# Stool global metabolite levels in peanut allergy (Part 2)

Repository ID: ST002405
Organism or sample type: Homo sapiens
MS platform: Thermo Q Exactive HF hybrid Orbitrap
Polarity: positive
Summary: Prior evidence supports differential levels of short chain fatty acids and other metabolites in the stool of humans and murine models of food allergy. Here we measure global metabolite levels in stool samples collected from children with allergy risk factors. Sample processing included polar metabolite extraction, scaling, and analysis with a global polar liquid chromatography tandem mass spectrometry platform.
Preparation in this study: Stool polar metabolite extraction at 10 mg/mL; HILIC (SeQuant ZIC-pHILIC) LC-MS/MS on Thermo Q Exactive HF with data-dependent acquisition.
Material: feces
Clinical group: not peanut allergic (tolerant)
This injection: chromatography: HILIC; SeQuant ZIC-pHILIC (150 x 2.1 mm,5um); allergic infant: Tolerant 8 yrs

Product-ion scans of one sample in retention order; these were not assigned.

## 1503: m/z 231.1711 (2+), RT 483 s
231.1705:100
84.0815:84
129.1025:60
147.1129:28
130.0866:20
57.0708:14
168.1385:10
213.1600:9
85.0655:5
195.1498:4
214.1441:4
56.0504:3
67.0551:2
175.1441:2

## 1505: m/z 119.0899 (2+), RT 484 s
73.0849:100
119.0901:59
72.0816:29
59.0694:4
60.0771:3
59.0738:2
58.0660:2
76.8251:1

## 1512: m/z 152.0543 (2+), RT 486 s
106.0491:100
56.0504:73
135.0276:70
63.0073:51
152.0552:29
102.0555:25
134.0602:16
104.0532:8
89.0227:7
74.0608:6
74.0245:6
61.0114:5
84.0451:3
57.0537:2

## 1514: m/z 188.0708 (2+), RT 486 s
146.0602:100
188.0710:72
118.0655:45
144.0808:19
143.0730:14
115.0546:11
91.0548:11
170.0602:7
170.0811:5
142.0653:5
117.0577:4
142.0860:3
117.0694:3
116.0621:2

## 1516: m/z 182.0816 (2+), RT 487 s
182.0783:100
96.0450:85
87.0447:59
94.0657:15
154.0979:11
67.0550:6
136.0871:6
136.0757:4
141.0661:3
124.0395:3
164.0701:3
112.0399:2
109.0766:2
123.0554:1

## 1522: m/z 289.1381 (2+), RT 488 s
289.1397:100
271.1289:12
133.0760:6
253.1187:5
217.0975:4
235.1079:4
145.0759:3
147.0916:3
175.0870:3
121.0764:2
132.0686:2
61.0294:2
159.0918:2
134.0838:2

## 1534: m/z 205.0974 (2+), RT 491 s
188.0707:100
146.0601:28
118.0655:24
144.0809:7
143.0731:6
115.0545:5
159.0920:5
132.0811:5
91.0549:3
142.0649:3
117.0578:3
130.0650:3
205.0980:2
170.0604:2

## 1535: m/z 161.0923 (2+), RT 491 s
90.0556:100
161.0915:75
100.0763:34
115.0870:21
115.0946:6
143.0808:3
83.8103:3
138.5589:3
76.6951:3
86.3572:3
80.1223:2
83.8288:2
132.1254:2
121.7789:2

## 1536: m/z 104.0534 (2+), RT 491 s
61.0115:100
56.0504:39
104.0534:2

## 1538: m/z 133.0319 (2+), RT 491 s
87.0270:100
87.1004:78
133.0320:74
61.0115:65
86.0971:16
85.0291:13
70.0740:11
58.9959:8
85.0113:7
105.0373:6
105.0009:6
57.0343:5
72.0036:4
77.0061:4

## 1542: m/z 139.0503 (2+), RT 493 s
139.0504:100
121.0400:54
93.0454:28
95.0610:12
92.1109:8
66.0346:4
68.0503:3
97.0405:2
74.0876:1

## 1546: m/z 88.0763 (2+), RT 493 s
88.0764:100
70.0660:27
68.0504:1

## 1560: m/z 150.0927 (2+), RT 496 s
104.0534:100
56.0504:68
133.0320:66
61.0115:49
102.0555:21
87.0270:7
74.0244:5
74.0608:5
84.0452:3
85.0291:2

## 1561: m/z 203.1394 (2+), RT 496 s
140.1071:100
84.0815:94
203.1393:46
157.1336:20
130.0863:5
116.0710:5
114.0919:4
147.1127:3
57.0344:3
70.0659:2
56.0504:2

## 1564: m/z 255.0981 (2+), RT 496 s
255.0980:100
237.0872:51
195.0766:23
94.0532:18
225.0871:17
70.0659:11
179.0816:9
149.0711:7
140.0820:7
237.1346:7
166.0736:7
165.0662:6
139.0505:4
137.0710:4

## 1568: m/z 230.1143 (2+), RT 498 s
230.1142:100
70.0659:17
184.1087:3
71.0499:3
86.0608:3
115.0870:2
159.0766:2
212.1064:2
186.1035:2
90.0557:2
141.0665:1
170.0927:1
98.0356:1
68.0503:1

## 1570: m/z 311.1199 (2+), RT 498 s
311.1214:100
221.0898:9
113.0213:7

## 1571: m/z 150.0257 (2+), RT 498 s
104.0534:100
56.0504:74
133.0320:71
61.0115:49
102.0555:22
87.0270:8
74.0244:5
74.0608:5
84.0451:3
85.0291:2

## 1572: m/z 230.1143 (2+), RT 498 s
230.1142:100
70.0659:19
184.1084:3
159.0762:3
86.0606:3
71.0499:3
115.0870:2
212.1064:2
68.0503:2
186.1030:2
90.0556:1
113.0715:1
95.0612:1
213.0882:1

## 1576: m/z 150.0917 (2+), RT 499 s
104.0533:100
56.0504:73
133.0319:67
61.0115:49
102.0555:22
87.0270:7
74.0244:5
74.0607:5
84.0450:3
85.0291:2

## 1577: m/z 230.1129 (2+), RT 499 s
230.1142:100
70.0659:16
184.1088:4
86.0607:3
159.0764:3
71.0499:2
115.0867:2
186.1026:2
212.1037:2
68.0503:1
113.0716:1
90.0556:1
213.0877:1
141.0657:1

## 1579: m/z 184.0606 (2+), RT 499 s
184.0613:100
140.0343:76
112.0397:50
104.1075:20
60.0816:4
166.0497:2
94.0294:2
96.0448:2
156.0771:2
122.0244:2
110.0715:1
86.0971:1
83.3045:1
79.6435:1

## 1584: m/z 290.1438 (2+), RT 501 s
290.1429:100
272.1324:11
218.1006:5
254.1219:4
236.1115:3
134.0799:3
133.0762:2
146.0794:2
176.0900:2
148.0952:2
255.1058:1
61.0293:1
160.0953:1
122.0802:1

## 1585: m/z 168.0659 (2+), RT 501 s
168.0656:100
96.0450:23
73.0292:5
68.0502:1
122.0602:1
138.0550:1
150.0553:1
83.4989:1
96.2100:1

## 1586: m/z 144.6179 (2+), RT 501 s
72.0816:100
84.0815:23
60.0816:14
130.0864:13
144.6178:8
112.0762:6
121.9664:3
67.0550:3
85.0651:1
56.0504:1
114.0918:1
91.4506:1
83.3228:1
70.0660:1

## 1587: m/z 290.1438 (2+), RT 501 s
290.1430:100
272.1328:10
218.1008:4
254.1220:4
134.0796:3
236.1109:3
148.0954:3
176.0899:2
133.0761:2
146.0796:2
160.0953:2
190.1061:1
61.0293:1
194.1012:1

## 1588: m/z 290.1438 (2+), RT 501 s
290.1430:100
272.1324:10
218.1003:4
236.1116:3
254.1220:3
134.0796:3
146.0795:2
148.0952:2
176.0905:2
133.0767:2
160.0952:2
147.0910:1
273.1159:1
61.0293:1

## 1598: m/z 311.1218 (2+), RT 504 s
311.1215:100
221.0899:8
113.0214:7

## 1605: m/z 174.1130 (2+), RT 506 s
174.1122:100
84.0815:14
128.1073:9
156.1021:5
110.0968:4
79.0550:3
87.1007:3
128.0708:2
114.0552:2
86.0968:2
156.0653:2
55.0551:1
68.0502:1
97.0650:1

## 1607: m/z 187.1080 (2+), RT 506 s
113.0002:100
187.1076:77
70.0659:71
116.0710:41
128.0709:35
100.0760:9
141.1020:5
109.0764:4
169.0968:4
95.0608:2
170.0811:2
82.0657:2
88.0222:1
77.9313:1

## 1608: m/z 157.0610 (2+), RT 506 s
111.0558:100
157.0610:74
83.0611:24
82.0533:23
84.0816:2
81.0454:2
56.0504:1

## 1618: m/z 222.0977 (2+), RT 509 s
138.0551:100
186.0764:48
204.0870:44
126.0552:41
168.0658:40
144.0656:39
96.0450:22
84.0451:16
98.0604:11
60.0452:9
69.0342:8
204.1229:7
80.0500:7
81.0342:6

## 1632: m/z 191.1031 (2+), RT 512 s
74.0608:100
120.0659:61
56.0504:33
150.0586:23
191.1014:22
173.0920:18
104.0534:17
133.0318:16
102.0560:9
130.0504:9
58.0661:7
84.0453:6
61.0117:6
145.1060:6

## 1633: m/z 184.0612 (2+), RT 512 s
184.0609:100
140.0344:52
112.0398:34
166.0500:26
104.1075:11
138.0549:8
70.0658:6
110.0603:4
148.0390:4
120.0445:4
138.0665:3
138.1026:2
80.0501:2
79.5334:2

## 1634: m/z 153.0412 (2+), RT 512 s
153.0409:100
110.0354:33
55.0300:6
128.0454:4
136.0147:4
82.0407:3
108.0449:2
136.0396:2
107.0522:2
81.0091:2
57.0538:1
83.1594:1
135.0548:1
76.0843:1

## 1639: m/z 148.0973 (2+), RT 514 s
84.0815:100
148.0971:90
102.0917:71
85.0292:37
130.0867:36
74.0067:17
56.0504:10
58.0660:8
70.6908:7
92.4905:7
77.0940:7
120.0115:7
84.2961:7
121.7749:6

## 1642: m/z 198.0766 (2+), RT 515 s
198.0757:100
108.0449:13
152.0169:8
112.0507:5
122.0605:5
124.0396:5
180.0650:3
152.0705:3
126.0550:3
96.0448:3
98.0061:2
80.0498:2
74.0971:1
117.0549:1

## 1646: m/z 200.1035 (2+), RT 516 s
200.1036:100
182.0930:34
70.0660:19
154.0981:10
138.1028:9
121.0763:9
95.0610:3
112.0756:3
94.0657:3
84.0563:3
136.0874:2
71.0501:2
67.0552:2
157.1340:2

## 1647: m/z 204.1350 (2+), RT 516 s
204.1352:100
138.0551:69
126.0553:28
144.0656:27
168.0658:19
186.0765:18
96.0450:16
71.0500:12
84.0451:11
71.0611:11
158.1287:10
134.0814:9
98.0608:8
158.0817:8

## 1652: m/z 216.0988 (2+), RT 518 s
216.0990:100
74.0609:13
56.0504:6
87.0560:5
188.1041:2
198.1135:2
198.0900:2
186.0886:2
134.0608:2
162.0557:1
140.0829:1
79.0552:1
76.5762:1
170.0932:1

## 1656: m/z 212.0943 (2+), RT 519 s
212.0946:100
126.0553:9
87.0448:9
108.0449:8
194.0815:5
58.0661:4
72.0815:3
90.0920:3
123.0113:2
88.0767:1
80.0502:1
59.0500:1
168.0689:1
70.0660:1

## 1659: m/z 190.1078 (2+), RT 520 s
190.1076:100
131.0454:46
144.1020:40
101.0715:20
85.0405:17
172.0970:15
130.0501:11
173.0556:9
147.0765:7
100.0763:6
126.0919:6
59.0613:6
82.0659:5
145.0613:5

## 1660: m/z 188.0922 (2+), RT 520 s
146.0601:100
128.0708:58
188.0916:54
118.0654:44
82.0658:23
142.0864:23
144.0807:18
143.0728:13
91.0549:13
70.0658:13
115.0547:10
71.0692:10
152.0708:9
124.0759:7

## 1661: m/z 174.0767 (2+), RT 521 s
128.0708:100
174.0766:35
100.0762:18
128.1073:17
84.0816:16
82.0658:9
156.1021:9
114.0920:7
71.0500:6
110.0973:6
70.0659:5
86.0607:5
68.0503:4
132.0658:3

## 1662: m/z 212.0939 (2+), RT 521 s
212.0943:100
108.0448:11
126.0552:11
87.0447:10
194.0811:5
58.0661:3
72.0815:3
123.0111:2
90.0919:2
80.0502:1
168.0685:1
88.0764:1
59.0500:1

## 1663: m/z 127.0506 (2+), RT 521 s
81.0455:100
127.0505:28
54.0347:2
99.0558:1

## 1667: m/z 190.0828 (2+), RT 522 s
131.0453:100
144.1021:59
101.0715:36
85.0403:28
172.0972:24
130.0500:18
173.0557:16
147.0766:15
100.0762:10
59.0611:9
145.0608:8
70.0660:7
88.0402:7
126.0918:6

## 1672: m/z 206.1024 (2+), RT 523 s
189.0741:100
188.0918:97
99.0446:68
206.1033:58
162.0762:33
160.0965:31
189.1120:28
90.0554:27
69.0343:23
147.0637:22
132.0446:22
178.0502:22
170.0817:21
152.0709:16

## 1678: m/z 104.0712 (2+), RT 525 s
58.0660:100
104.0711:27
61.0115:16
56.0505:9
86.0610:6
87.0446:2
96.2138:2
107.8644:2
80.2095:2
86.3540:2
76.8275:2
83.9033:2
84.0143:2
76.7951:2

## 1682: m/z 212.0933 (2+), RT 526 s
212.0939:100
126.0552:18
108.0449:17
87.0447:15
194.0814:6
58.0660:3
72.0815:2
123.0111:2
90.0922:2
80.0503:2
88.0763:1
168.0689:1
59.0501:1

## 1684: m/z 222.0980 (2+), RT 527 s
138.0550:100
126.0551:55
186.0763:47
204.0874:46
168.0657:36
144.0656:31
84.0451:25
96.0453:23
98.0606:11
80.0505:9
97.0288:5
60.0453:5
83.2381:5
87.1544:4

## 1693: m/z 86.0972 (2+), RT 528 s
86.0971:100
69.0706:66
57.0582:14
58.0660:5
77.9303:5
73.9824:4
73.9630:4
96.2103:4
77.3034:4
77.0316:4
56.0504:3
70.9884:3
73.8168:3
77.0070:3

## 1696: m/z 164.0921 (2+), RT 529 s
118.0866:100
164.0920:90
100.0762:80
146.0813:65
56.0504:18
128.0707:15
82.0658:12
70.0659:11
72.0816:6
83.0497:6
74.0608:5
72.0453:2
55.0551:2
58.0661:2

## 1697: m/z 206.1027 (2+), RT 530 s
206.1028:100
188.0919:98
132.0447:73
178.0502:64
99.0447:62
160.0970:51
170.0813:51
189.0743:51
90.0556:30
162.0764:28
69.0343:23
96.0812:21
142.0865:18
98.0606:18

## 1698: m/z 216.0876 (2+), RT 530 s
216.0867:100
162.0549:57
198.0753:41
134.0602:30
180.0655:27
186.0877:26
79.0550:25
107.0495:23
74.0608:17
95.0499:14
150.0552:11
106.0655:9
105.0452:9
71.0611:8

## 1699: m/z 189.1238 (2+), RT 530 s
189.1235:100
114.0918:94
143.1180:51
70.0660:39
84.0814:28
126.0916:24
72.0816:17
112.0762:16
146.0451:15
130.0866:14
172.0968:9
129.0743:7
74.0244:6
147.0633:6

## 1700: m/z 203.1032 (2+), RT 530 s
203.1027:100
185.0924:28
140.1073:21
116.0708:19
84.0814:19
70.0659:16
167.0818:16
107.0605:9
125.0713:7
108.0688:7
74.0607:7
95.0609:7
60.0453:6
126.0917:6

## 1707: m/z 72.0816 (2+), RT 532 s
55.0551:100
72.0816:98
57.0582:30
56.0503:6
53.0395:5
83.7485:1

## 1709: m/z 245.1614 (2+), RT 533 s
245.1616:100
70.0659:28
228.1342:14
199.1440:12
84.0815:11
186.1126:11
158.0928:9
175.1191:9
116.0709:6
185.1288:5
71.0499:5
181.1334:5
115.0868:4
112.0872:4

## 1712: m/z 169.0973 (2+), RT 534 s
152.0708:100
134.0602:42
169.0971:21
106.0658:4
124.0762:3
79.0551:2
95.0500:1
